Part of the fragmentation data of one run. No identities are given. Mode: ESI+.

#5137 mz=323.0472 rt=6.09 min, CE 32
92.073 [4]  163.007 [31]  181.016 [38]  190.872 [8]
197.039 [8]  199.028 [19]  202.874 [6]  208.884 [14]
218.868 [20]  229.064 [9]  233.149 [4]  244.979 [23]
258.864 [6]  262.990 [100]  263.054 [6]  276.876 [5]
277.003 [22]  280.999 [32]  308.903 [5]

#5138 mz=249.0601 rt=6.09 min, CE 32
80.945 [12]  84.960 [8]  105.070 [25]  116.967 [7]
130.979 [5]  156.890 [6]  159.013 [17]  174.899 [12]
192.910 [5]  202.982 [6]  204.991 [10]  208.885 [6]
216.992 [5]  217.038 [10]  220.021 [7]  220.906 [7]
220.993 [5]  221.035 [5]  232.993 [47]  234.957 [28]
235.045 [100]

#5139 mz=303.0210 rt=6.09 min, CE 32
56.965 [13]  61.018 [7]  82.900 [7]  115.007 [10]
133.018 [16]  163.006 [41]  165.992 [8]  181.018 [77]
196.988 [10]  199.029 [34]  200.877 [7]  234.985 [8]
239.059 [10]  244.978 [57]  262.990 [100]  274.855 [7]
288.931 [11]  303.024 [15]

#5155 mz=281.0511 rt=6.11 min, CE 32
73.047 [37]  84.960 [24]  179.127 [17]  208.883 [28]
234.952 [35]  236.876 [22]  238.952 [38]  248.900 [29]
248.970 [58]  253.880 [25]  262.987 [36]  265.018 [53]
266.926 [36]  266.997 [100]

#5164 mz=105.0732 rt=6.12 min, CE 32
53.039 [3]  55.935 [4]  56.942 [13]  58.943 [2]
59.069 [2]  60.081 [3]  61.085 [5]  72.937 [100]
73.047 [20]  74.953 [2]  79.054 [3]  86.953 [12]
88.932 [3]  90.948 [41]  91.058 [22]  102.948 [10]
103.054 [3]  105.070 [18]

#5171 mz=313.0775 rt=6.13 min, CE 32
73.046 [2]  84.960 [2]  91.054 [21]  127.990 [2]
149.023 [12]  214.111 [3]  265.019 [6]  266.997 [3]
281.049 [21]  283.030 [11]  297.044 [6]  298.982 [3]
299.062 [100]

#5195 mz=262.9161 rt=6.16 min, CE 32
70.065 [100]  84.959 [4]  120.081 [2]  174.900 [5]
192.912 [2]  248.901 [4]  248.968 [6]

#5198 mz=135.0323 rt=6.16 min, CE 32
58.943 [4]  84.960 [100]  86.096 [3]  87.100 [9]
88.953 [2]  91.941 [6]  92.948 [3]  102.971 [4]
104.948 [10]  106.965 [6]  107.050 [3]  107.086 [3]
120.943 [2]

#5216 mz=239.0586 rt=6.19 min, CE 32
73.047 [7]  84.959 [9]  89.060 [5]  181.918 [5]
194.962 [6]  206.959 [5]  207.030 [4]  209.068 [10]
211.027 [8]  224.926 [11]  224.967 [12]  225.043 [100]
227.022 [27]  227.068 [5]

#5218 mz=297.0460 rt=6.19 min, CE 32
72.937 [2]  73.047 [17]  76.011 [3]  91.057 [7]
225.043 [13]  248.988 [6]  265.020 [31]  266.994 [31]
281.051 [76]  282.957 [5]  283.031 [100]  283.085 [2]
285.046 [9]  297.046 [75]

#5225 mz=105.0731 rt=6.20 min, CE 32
53.039 [3]  55.935 [3]  56.943 [14]  59.069 [4]
60.081 [4]  61.084 [6]  72.937 [100]  73.047 [26]
74.952 [3]  79.055 [3]  86.953 [9]  88.933 [3]
90.948 [46]  91.057 [24]  102.948 [12]  103.054 [2]
105.070 [15]

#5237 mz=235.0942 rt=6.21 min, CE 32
84.960 [24]  179.107 [17]  190.972 [12]  202.979 [17]
207.055 [14]  220.988 [20]  235.092 [100]

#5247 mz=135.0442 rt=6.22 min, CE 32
58.943 [5]  75.945 [3]  84.960 [100]  86.096 [2]
87.100 [10]  88.953 [2]  91.940 [6]  92.949 [3]
102.970 [5]  104.948 [11]  106.964 [6]  107.049 [3]
107.086 [3]  120.944 [2]  135.044 [26]

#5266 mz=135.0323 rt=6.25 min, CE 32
58.943 [5]  84.960 [100]  86.096 [2]  87.100 [9]
88.953 [3]  91.940 [5]  92.948 [2]  102.971 [3]
104.948 [9]  106.964 [7]  107.049 [3]  107.085 [3]
120.944 [2]

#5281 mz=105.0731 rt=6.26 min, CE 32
53.039 [3]  56.942 [11]  58.943 [2]  60.081 [3]
61.085 [4]  72.937 [100]  73.047 [23]  74.953 [3]
79.054 [2]  86.953 [10]  88.932 [4]  90.948 [38]
91.058 [23]  102.948 [11]  105.071 [16]

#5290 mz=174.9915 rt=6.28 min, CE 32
56.965 [2]  82.942 [7]  84.960 [9]  98.960 [17]
100.952 [3]  100.991 [4]  114.968 [3]  118.963 [7]
128.983 [3]  132.979 [10]  142.952 [4]  143.000 [4]
146.995 [7]  156.978 [2]  158.991 [6]  160.960 [4]
161.010 [100]  161.981 [2]  165.007 [3]

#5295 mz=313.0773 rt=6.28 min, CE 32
69.945 [2]  91.054 [20]  91.904 [2]  149.024 [10]
232.985 [2]  265.019 [4]  266.997 [4]  281.050 [21]
283.033 [13]  297.046 [5]  299.062 [100]

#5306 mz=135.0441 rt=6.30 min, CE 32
58.943 [5]  84.960 [100]  86.096 [3]  87.100 [10]
88.954 [2]  91.940 [6]  92.948 [3]  102.970 [3]
104.948 [10]  106.964 [6]  107.049 [3]  107.085 [3]
120.943 [3]  135.044 [26]

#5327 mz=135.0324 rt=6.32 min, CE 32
58.943 [4]  79.055 [2]  84.960 [100]  86.097 [2]
87.100 [9]  88.953 [2]  91.941 [5]  92.948 [3]
102.970 [4]  104.948 [12]  106.964 [5]  107.050 [3]
107.086 [3]  120.943 [3]

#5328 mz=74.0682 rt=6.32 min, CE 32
56.050 [100]  56.058 [85]  57.034 [54]  57.045 [11]
58.066 [36]  59.073 [32]

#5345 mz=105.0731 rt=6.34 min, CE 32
53.039 [3]  55.935 [3]  56.943 [12]  59.069 [2]
60.081 [2]  61.084 [3]  72.937 [100]  73.047 [24]
74.953 [3]  79.054 [3]  86.954 [9]  88.932 [4]
90.948 [37]  91.057 [21]  102.948 [11]  103.055 [3]
105.070 [18]

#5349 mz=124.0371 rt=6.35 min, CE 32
57.980 [3]  59.069 [2]  59.931 [4]  68.049 [3]
78.997 [4]  82.073 [4]  92.900 [12]  92.949 [4]
93.013 [13]  96.043 [16]  97.007 [7]  108.940 [4]
109.966 [5]  111.023 [59]  112.039 [11]  124.039 [100]

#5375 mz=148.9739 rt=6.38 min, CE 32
84.960 [100]  106.992 [14]  111.025 [19]  111.945 [7]
118.948 [8]  121.028 [11]

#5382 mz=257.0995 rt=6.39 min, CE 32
54.925 [2]  84.960 [17]  109.908 [2]  162.898 [5]
168.929 [5]  180.893 [4]  182.908 [10]  186.939 [6]
196.922 [7]  197.921 [3]  198.903 [5]  199.062 [5]
200.919 [10]  204.948 [5]  214.934 [6]  216.914 [14]
224.918 [18]  225.039 [3]  228.916 [4]  228.999 [4]
234.923 [6]  242.929 [64]  243.056 [6]  257.099 [100]

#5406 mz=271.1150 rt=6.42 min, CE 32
84.960 [51]  197.079 [38]  200.917 [91]  228.914 [44]
230.907 [22]  256.909 [100]  257.908 [32]  271.116 [67]

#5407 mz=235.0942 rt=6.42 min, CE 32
84.960 [21]  100.075 [12]  170.085 [13]  189.045 [14]
190.970 [20]  202.968 [13]  207.055 [20]  217.082 [15]
217.194 [14]  220.905 [13]  220.984 [22]  235.093 [100]

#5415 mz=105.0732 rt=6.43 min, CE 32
53.039 [5]  55.935 [4]  56.943 [11]  59.069 [3]
60.045 [2]  60.081 [2]  61.084 [3]  72.937 [100]
73.047 [24]  74.953 [3]  79.054 [3]  86.953 [10]
88.932 [4]  90.948 [39]  91.057 [24]  100.944 [2]
102.948 [11]  103.055 [3]  105.070 [19]

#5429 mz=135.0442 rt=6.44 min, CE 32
58.943 [5]  70.980 [2]  79.055 [3]  84.960 [100]
86.097 [2]  87.100 [10]  88.953 [2]  91.940 [6]
92.948 [3]  102.971 [3]  104.948 [12]  106.964 [6]
107.050 [4]  107.086 [4]  120.944 [3]  135.044 [32]

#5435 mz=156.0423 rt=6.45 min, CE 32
72.936 [7]  74.096 [10]  84.959 [6]  91.904 [22]
92.900 [53]  92.949 [8]  96.043 [4]  104.948 [6]
107.944 [7]  110.073 [8]  110.096 [8]  112.052 [5]
113.019 [17]  114.022 [11]  114.970 [5]  123.931 [12]
124.927 [36]  127.059 [6]  128.068 [22]  128.987 [11]
130.062 [8]  130.983 [5]  141.013 [6]  141.941 [9]
142.018 [14]  142.938 [42]  143.002 [8]  156.042 [100]

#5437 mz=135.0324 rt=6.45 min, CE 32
58.943 [5]  75.945 [2]  79.054 [2]  84.960 [100]
86.096 [2]  87.100 [11]  91.940 [6]  92.948 [3]
102.970 [9]  104.948 [11]  106.964 [7]  107.049 [4]
107.085 [4]

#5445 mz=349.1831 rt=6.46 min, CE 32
348.983 [1]  349.183 [100]  349.336 [1]  349.385 [1]

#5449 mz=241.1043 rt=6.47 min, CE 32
55.935 [7]  60.990 [5]  71.902 [4]  84.961 [7]
183.912 [100]  192.981 [9]  196.922 [9]  201.923 [31]
203.936 [8]  209.013 [6]  209.079 [8]  210.987 [10]
211.029 [11]  219.935 [9]  226.971 [7]  227.018 [43]
227.939 [32]  229.000 [46]  229.918 [9]  241.107 [30]

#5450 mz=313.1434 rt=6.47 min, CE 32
57.070 [3]  91.054 [19]  120.946 [2]  149.023 [10]
160.048 [2]  265.024 [4]  266.997 [3]  281.051 [20]
283.032 [12]  297.045 [5]  298.890 [2]  299.062 [100]
299.141 [3]  300.061 [4]

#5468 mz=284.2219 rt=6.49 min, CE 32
84.960 [19]  87.045 [8]  100.112 [54]  125.097 [9]
141.092 [33]  159.114 [8]  211.133 [11]  238.870 [8]
255.880 [9]  256.880 [9]  269.988 [12]  284.224 [100]

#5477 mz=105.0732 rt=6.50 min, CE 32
53.039 [3]  55.935 [5]  56.942 [10]  60.082 [2]
61.085 [5]  72.937 [100]  73.047 [27]  79.054 [4]
86.953 [9]  88.932 [4]  90.948 [39]  91.058 [28]
102.948 [12]  103.053 [3]  105.070 [16]

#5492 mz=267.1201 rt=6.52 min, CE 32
209.079 [17]  224.934 [10]  240.210 [9]  267.122 [100]

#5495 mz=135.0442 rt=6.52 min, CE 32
58.943 [6]  84.960 [100]  86.096 [2]  87.100 [11]
88.953 [2]  91.941 [6]  92.949 [2]  93.071 [2]
102.970 [4]  104.948 [10]  106.964 [7]  107.050 [3]
107.085 [8]  120.944 [3]  135.044 [19]

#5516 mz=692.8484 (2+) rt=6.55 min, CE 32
101.073 [14]  110.072 [42]  120.081 [43]  129.103 [48]
191.749 [11]  245.435 [11]  647.835 [18]  652.586 [13]
692.840 [100]  817.435 [13]

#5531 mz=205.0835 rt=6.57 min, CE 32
70.958 [3]  83.929 [4]  84.960 [6]  90.948 [2]
102.948 [2]  119.950 [3]  127.956 [11]  129.000 [5]
130.979 [2]  141.935 [3]  142.977 [2]  144.959 [4]
144.993 [6]  145.967 [18]  147.010 [3]  149.024 [8]
154.975 [4]  158.970 [5]  158.997 [2]  159.946 [9]
162.910 [2]  163.003 [3]  163.977 [8]  172.987 [25]
173.960 [2]  175.001 [5]  176.980 [5]  177.042 [4]
177.956 [23]  187.001 [10]  190.996 [100]  191.971 [23]
192.965 [3]  205.083 [69]

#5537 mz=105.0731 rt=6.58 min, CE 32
53.039 [4]  55.935 [3]  56.942 [11]  58.943 [2]
59.069 [3]  60.081 [2]  61.084 [5]  72.937 [100]
73.047 [31]  73.938 [2]  74.953 [3]  86.953 [11]
88.932 [3]  90.948 [44]  91.057 [29]  102.948 [12]
105.070 [18]

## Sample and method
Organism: Homo sapiens
MS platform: Thermo Q Exactive HF-X Orbitrap
Material: NIST SRM 1950 blood plasma
Run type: standard
Sample: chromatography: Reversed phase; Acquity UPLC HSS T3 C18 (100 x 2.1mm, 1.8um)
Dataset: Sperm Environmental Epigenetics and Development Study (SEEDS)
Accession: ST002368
